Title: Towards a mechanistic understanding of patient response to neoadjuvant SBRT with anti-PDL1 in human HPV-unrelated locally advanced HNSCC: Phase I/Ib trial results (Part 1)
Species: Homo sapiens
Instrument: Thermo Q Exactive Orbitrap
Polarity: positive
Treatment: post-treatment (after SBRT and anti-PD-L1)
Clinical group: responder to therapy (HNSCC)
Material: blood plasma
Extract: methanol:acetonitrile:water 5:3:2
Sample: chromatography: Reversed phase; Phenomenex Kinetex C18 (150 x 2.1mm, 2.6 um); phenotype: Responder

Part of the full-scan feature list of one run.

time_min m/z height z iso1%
1.72 143.073 6.9e4 - -
1.72 236.149 6.9e4 - -
1.72 481.157 6.8e4 - -
1.72 172.133 6.7e4 - -
1.72 287.149 6.4e4 - -
1.72 225.043 6.3e4 - -
1.72 391.284 6.0e4 - -
1.72 315.092 5.4e4 - -
1.72 83.486 5.1e4 - -
1.72 115.055 4.6e4 - -
1.72 196.097 4.4e4 - -
1.72 177.112 4.0e4 - -
1.72 82.639 3.8e4 - -
1.72 112.087 3.7e4 - -
1.72 141.055 3.2e4 - -
1.73 300.201 3.7e5 - -
1.73 283.175 2.2e5 - -
1.73 178.134 2.1e5 - -
1.73 115.076 1.5e5 - -
1.73 89.060 8.6e4 - -
1.73 99.081 7.3e4 - -
1.73 305.156 4.2e4 - -
1.73 151.075 3.5e5 - -
1.73 244.154 1.0e5 - -
1.73 110.522 8.6e4 - -
1.73 703.212 5.7e4 - -
1.74 192.105 3.8e5 - -
1.74 306.133 3.1e5 - -
1.74 199.988 3.1e5 - -
1.74 488.879 3.0e5 - -
1.74 158.003 2.6e5 - -
1.74 81.521 2.4e5 - -
1.74 143.040 2.3e5 - -
1.74 123.041 2.3e5 - -
1.74 98.513 2.2e5 - -
1.74 201.109 2.1e5 - -
1.74 125.986 2.0e5 - -
1.74 327.201 1.9e5 - -
1.74 518.239 1.6e5 - -
1.74 102.536 1.5e5 - -
1.74 137.987 1.4e5 - -
1.74 219.123 1.4e5 - -
1.74 178.086 1.4e5 - -
1.74 171.034 1.3e5 - -
1.74 582.207 1.3e5 - -
1.74 89.507 1.2e5 - -
1.74 143.107 1.1e5 - -
1.74 223.988 1.1e5 - -
1.74 155.107 1.0e5 - -
1.74 242.982 1.0e5 - -
1.74 69.046 1.0e5 - -
1.74 139.988 1.0e5 - -
1.74 119.090 9.5e4 - -
1.74 508.188 9.5e4 - -
1.74 199.029 9.4e4 - -
1.74 120.081 9.0e4 - -
1.74 172.956 9.0e4 - -
1.74 199.097 8.9e4 - -
1.74 158.096 8.3e4 - -
1.74 346.009 8.0e4 - -
1.74 195.993 7.9e4 - -
1.74 143.070 7.7e4 - -
1.74 656.226 7.5e4 - -
1.74 141.959 7.3e4 - -
1.74 111.520 7.3e4 - -
1.74 167.998 7.2e4 - -
1.74 173.078 7.1e4 - -
1.74 217.107 7.1e4 - -
1.74 156.102 6.8e4 - -
1.74 241.104 6.8e4 - -
1.74 125.096 6.8e4 - -
1.74 174.113 6.6e4 - -
1.74 176.013 5.8e4 - -
1.74 264.180 5.8e4 - -
1.74 152.995 5.1e4 - -
1.74 196.126 4.9e4 - -
1.74 75.101 4.9e4 - -
1.74 111.541 4.8e4 - -
1.74 151.112 4.8e4 - -
1.74 127.112 4.7e4 - -
1.74 190.993 4.4e4 - -
1.74 172.097 4.3e4 - -
1.74 165.091 4.2e4 - -
1.74 157.086 4.2e4 - -
1.74 115.964 4.2e4 - -
1.74 228.232 4.1e4 - -
1.74 174.128 3.6e4 - -
1.74 214.122 3.6e4 - -
1.74 109.065 3.3e4 - -
1.75 113.964 2.3e5 - -
1.75 820.918 2.0e5 - -
1.75 151.035 1.8e5 - -
1.75 208.147 1.7e5 - -
1.75 112.018 1.6e5 - -
1.75 156.991 1.4e5 - -
1.75 97.992 1.2e5 - -
1.75 215.016 1.0e5 - -
1.75 153.091 9.8e4 - -
1.75 124.087 9.7e4 - -
1.75 173.081 9.6e4 - -
1.75 164.067 9.0e4 - -
1.75 94.546 8.4e4 - -
1.75 167.107 7.2e4 - -
1.75 73.533 7.1e4 - -
1.75 184.986 7.0e4 - -
1.75 109.522 6.3e4 - -
1.75 111.522 6.3e4 - -
1.75 158.986 5.7e4 - -
1.75 266.139 5.6e4 - -
1.75 162.998 5.1e4 - -
1.75 149.071 4.7e4 - -
1.75 332.207 4.6e4 - -
1.75 181.122 4.2e4 - -
1.75 121.065 4.1e4 - -
1.75 141.983 3.9e4 - -
1.75 138.091 3.2e4 - -
1.75 111.985 2.9e4 - -
1.75 314.217 1.4e5 - -
1.75 503.891 9.6e4 3 149
1.75 144.982 9.1e4 - -
1.75 297.191 7.7e4 - -
1.75 90.508 4.4e4 - -
1.75 137.060 4.2e4 - -
1.76 203.107 3.7e5 - -
1.76 397.149 3.0e5 - -
1.76 432.280 2.4e5 - -
1.76 437.142 2.3e5 - -
1.76 379.138 1.7e5 - -
1.76 175.112 1.4e5 - -
1.76 127.075 8.2e4 - -
1.76 132.045 8.0e4 - -
1.76 213.112 7.9e4 - -
1.76 349.128 7.2e4 - -
1.76 109.023 6.1e4 - -
1.76 221.117 5.5e4 - -
1.76 94.547 4.6e4 - -
1.76 160.133 3.3e5 - -
1.76 356.134 1.9e5 - -
1.76 114.128 1.6e5 - -
1.76 476.306 1.4e5 - -
1.76 202.053 1.3e5 - -
1.76 177.102 4.1e4 - -
1.77 267.180 3.3e5 - -
1.77 248.092 3.2e5 - -
1.77 180.102 1.7e5 - -
1.77 247.107 1.5e5 - -
1.77 737.731 2.7e5 - -
1.77 737.842 2.5e5 - -
1.77 663.857 2.4e5 - -
1.77 972.161 2.3e5 - -
1.77 829.694 2.1e5 - -
1.77 197.128 2.0e5 - -
1.77 91.055 1.8e5 - -
1.77 168.102 1.8e5 - -
1.77 972.059 1.7e5 - -
1.77 105.034 1.6e5 - -
1.77 190.071 1.2e5 - -
1.77 171.076 1.2e5 - -
1.78 304.212 3.4e5 - -
1.78 141.091 3.3e5 - -
1.78 447.153 2.6e5 - -
1.78 380.206 2.4e5 - -
1.78 829.820 2.3e5 - -
1.78 781.023 2.0e5 - -
1.78 171.138 1.5e5 - -
1.78 142.086 1.5e5 - -
1.78 231.123 1.4e5 - -
1.78 453.171 1.2e5 - -
1.79 431.188 2.5e5 - -
1.79 453.343 2.4e5 - -
1.79 851.898 2.2e5 - -
1.79 231.149 1.8e5 - -
1.79 300.053 1.4e5 - -
1.79 167.070 1.2e5 - -
1.79 180.065 2.3e5 - -
1.79 70.066 9.8e4 - -
1.80 851.958 1.8e5 - -
1.80 274.092 3.5e5 - -
1.80 144.065 2.1e5 - -
1.80 292.102 1.9e5 - -
1.81 878.360 2.3e5 - -
1.81 366.139 2.1e5 - -
1.81 257.150 1.8e5 - -
1.81 121.029 1.7e5 - -
1.81 186.076 1.3e5 - -
1.81 246.149 1.0e5 - -
1.82 335.149 2.4e5 - -
1.82 239.573 2.3e5 - -
1.82 147.080 1.9e5 - -
1.82 173.096 1.7e5 - -
1.82 377.123 3.6e5 - -
1.82 145.101 3.6e5 - -
1.82 213.142 3.5e5 - -
1.82 203.106 3.3e5 - -
1.82 240.180 3.1e5 - -
1.82 237.112 3.1e5 - -
1.82 115.055 2.4e5 - -
1.82 444.223 2.1e5 - -
1.82 345.133 2.1e5 - -
1.82 141.018 1.9e5 - -
1.82 201.112 1.7e5 - -
1.82 317.138 1.7e5 - -
1.82 828.328 1.7e5 - -
1.82 115.039 1.5e5 - -
1.82 119.086 1.4e5 - -
1.82 175.112 1.3e5 - -
1.82 100.040 1.2e5 - -
1.82 109.023 1.2e5 - -
1.82 102.536 1.2e5 - -
1.83 211.144 3.1e5 - -
1.83 85.066 2.9e5 - -
1.83 112.018 2.7e5 - -
1.83 143.107 2.7e5 - -
1.83 139.018 2.5e5 - -
1.83 172.133 2.4e5 - -
1.83 156.991 1.9e5 - -
1.83 137.096 1.7e5 - -
1.83 102.092 1.7e5 - -
1.83 330.227 1.7e5 - -
1.83 428.155 1.6e5 - -
1.83 110.522 1.6e5 - -
1.83 123.041 1.5e5 - -
1.83 185.165 1.5e5 - -
1.83 326.211 1.3e5 - -
1.83 166.086 1.2e5 - -
1.83 164.067 9.4e4 - -
1.83 182.985 2.5e5 - -
1.83 131.534 2.3e5 - -
1.83 158.118 2.1e5 - -
1.83 227.154 1.8e5 - -
1.83 109.102 1.8e5 - -
1.83 125.096 1.6e5 - -
1.83 117.091 1.5e5 - -
1.83 124.087 1.3e5 - -
1.83 355.070 1.3e5 - -
1.83 458.202 1.3e5 - -
1.83 195.102 1.2e5 - -
1.83 480.157 1.0e5 - -
1.83 139.988 1.0e5 - -
1.84 332.243 2.1e5 - -
1.84 113.071 1.6e5 - -
1.84 589.792 1.6e5 - -
1.84 181.086 1.5e5 - -
1.84 304.175 1.5e5 - -
1.84 270.133 1.4e5 - -
1.84 629.195 1.4e5 - -
1.84 183.102 1.2e5 - -
1.84 116.107 1.1e5 - -
1.84 112.076 1.0e5 - -
1.84 400.290 1.0e5 - -
1.84 224.063 9.6e4 - -
1.84 125.071 8.8e4 - -
1.85 251.185 2.1e5 - -
1.85 388.196 1.7e5 - -
1.85 259.117 1.5e5 - -
1.85 72.082 1.5e5 - -
1.85 75.056 1.2e5 - -
1.85 146.081 1.2e5 - -
1.85 193.122 1.1e5 - -
1.85 102.067 2.6e5 - -
1.85 268.104 2.5e5 - -
1.85 213.371 1.7e5 - -
1.85 216.906 1.6e5 - -
1.85 206.081 1.4e5 - -
1.85 83.486 1.4e5 - -
1.85 82.638 1.3e5 - -
1.85 242.011 1.0e5 - -
1.85 300.217 9.7e4 - -
1.85 244.123 7.9e4 - -
1.86 169.122 3.7e5 - -
1.86 137.132 3.5e5 - -
1.86 124.076 3.2e5 - -
1.86 328.083 3.2e5 - -
1.86 80.050 2.7e5 - -
1.86 521.189 2.6e5 - -
1.86 223.144 2.6e5 - -
1.86 123.117 2.5e5 - -
1.86 330.084 2.0e5 - -
1.86 81.046 1.9e5 - -
1.86 186.221 1.8e5 - -
1.86 185.059 1.8e5 - -
1.86 96.081 1.5e5 - -
1.86 482.295 1.4e5 - -
1.86 135.080 1.4e5 - -
1.86 81.071 1.3e5 - -
1.86 195.088 1.3e5 - -
1.86 188.092 1.3e5 - -
1.86 226.038 1.2e5 - -
1.86 120.081 1.1e5 - -
1.86 156.560 9.6e4 - -
1.86 371.327 9.2e4 - -
1.86 146.117 3.7e5 - -
1.86 133.101 2.3e5 - -
1.86 445.120 1.7e5 - -
1.86 82.066 1.7e5 - -
1.86 328.061 1.6e5 - -
1.86 315.134 1.2e5 - -
1.86 84.067 1.1e5 - -
1.87 165.031 1.5e5 - -
1.87 127.112 1.3e5 - -
1.87 199.169 1.2e5 - -
1.87 630.192 9.0e4 - -
1.87 149.045 8.6e4 - -
1.87 246.243 3.3e5 - -
1.87 562.249 3.1e5 1 28
1.87 209.117 2.8e5 - -
1.87 190.071 2.8e5 - -
1.87 277.102 2.7e5 - -
1.87 167.107 2.5e5 - -
1.87 371.110 2.4e5 - -
1.87 227.128 2.3e5 - -
1.87 507.232 1.8e5 - -
1.87 312.216 1.7e5 - -
1.87 345.227 1.7e5 - -
1.87 89.507 1.7e5 - -
1.87 223.988 1.1e5 - -
1.87 103.051 1.0e5 - -
1.88 283.263 1.0e5 - -
1.88 194.081 7.8e4 - -
1.88 519.138 7.6e4 - -
1.88 164.067 8.1e4 - -
1.89 208.073 2.3e5 - -
1.89 115.087 1.8e5 - -
1.89 326.209 1.6e5 - -
1.89 132.531 1.1e5 - -
1.89 196.017 9.2e4 - -
1.89 274.183 9.1e4 - -
1.89 464.131 8.1e4 - -
1.89 379.138 7.9e4 - -
1.89 302.232 5.7e4 - -
1.89 327.216 2.3e5 - -
1.89 313.162 1.8e5 - -
1.89 555.176 1.7e5 - -
1.89 223.169 1.4e5 - -
1.89 111.081 1.0e5 - -
1.89 111.520 8.9e4 - -
1.89 299.149 8.4e4 - -
1.89 353.136 8.1e4 - -
1.89 478.292 7.6e4 - -
1.89 537.149 7.4e4 - -
1.89 301.164 6.5e4 - -
1.89 309.206 6.0e4 - -
1.89 212.201 5.3e4 - -
1.90 102.128 3.6e5 - -
1.90 179.060 3.2e5 - -
1.90 336.238 3.0e5 - -
1.90 358.258 2.9e5 - -
1.90 98.985 2.9e5 - -
1.90 237.112 2.6e5 - -
1.90 147.080 2.5e5 - -
1.90 140.011 2.4e5 - -
1.90 130.065 2.2e5 - -
1.90 139.112 1.9e5 - -
1.90 260.128 1.9e5 - -
1.90 510.355 1.8e5 - -
1.90 508.376 1.7e5 - -
1.90 247.154 1.7e5 - -
1.90 332.058 1.6e5 - -
1.90 225.112 1.5e5 - -
1.90 146.060 1.5e5 - -
1.90 173.096 1.5e5 - -
1.90 556.174 1.5e5 - -
1.90 334.058 1.4e5 - -
1.90 107.071 1.4e5 - -
1.90 83.082 1.3e5 - -
1.90 207.101 1.3e5 - -
1.90 309.227 1.2e5 - -
1.90 83.486 1.2e5 - -
1.90 136.076 1.1e5 - -
1.90 264.180 9.9e4 - -
1.90 269.136 9.7e4 - -
1.90 157.122 9.2e4 - -
1.90 367.209 7.9e4 - -
1.90 117.066 7.5e4 - -
1.90 235.133 7.5e4 - -
1.90 382.271 7.1e4 - -
1.90 217.105 7.1e4 - -
1.90 527.379 6.5e4 - -
1.90 380.256 5.6e4 - -
1.90 287.149 7.3e4 - -
1.90 139.050 6.4e4 - -
1.90 99.045 4.9e4 - -
1.91 429.152 2.5e5 1 25
1.91 468.308 8.1e4 - -
1.91 799.667 7.4e4 - -
1.91 119.086 2.0e5 - -
1.91 878.499 1.9e5 1 47
1.91 813.682 1.8e5 - -
1.91 245.115 1.8e5 - -
1.91 519.325 1.3e5 - -
1.91 225.159 1.1e5 - -
1.91 305.159 1.1e5 - -
1.91 246.149 1.0e5 - -
1.91 325.164 9.4e4 - -
1.91 527.212 9.4e4 - -
1.91 115.055 9.3e4 - -
1.91 725.556 7.2e4 - -
1.91 742.573 5.6e4 - -
1.91 144.102 5.2e4 - -
1.91 235.169 5.1e4 - -
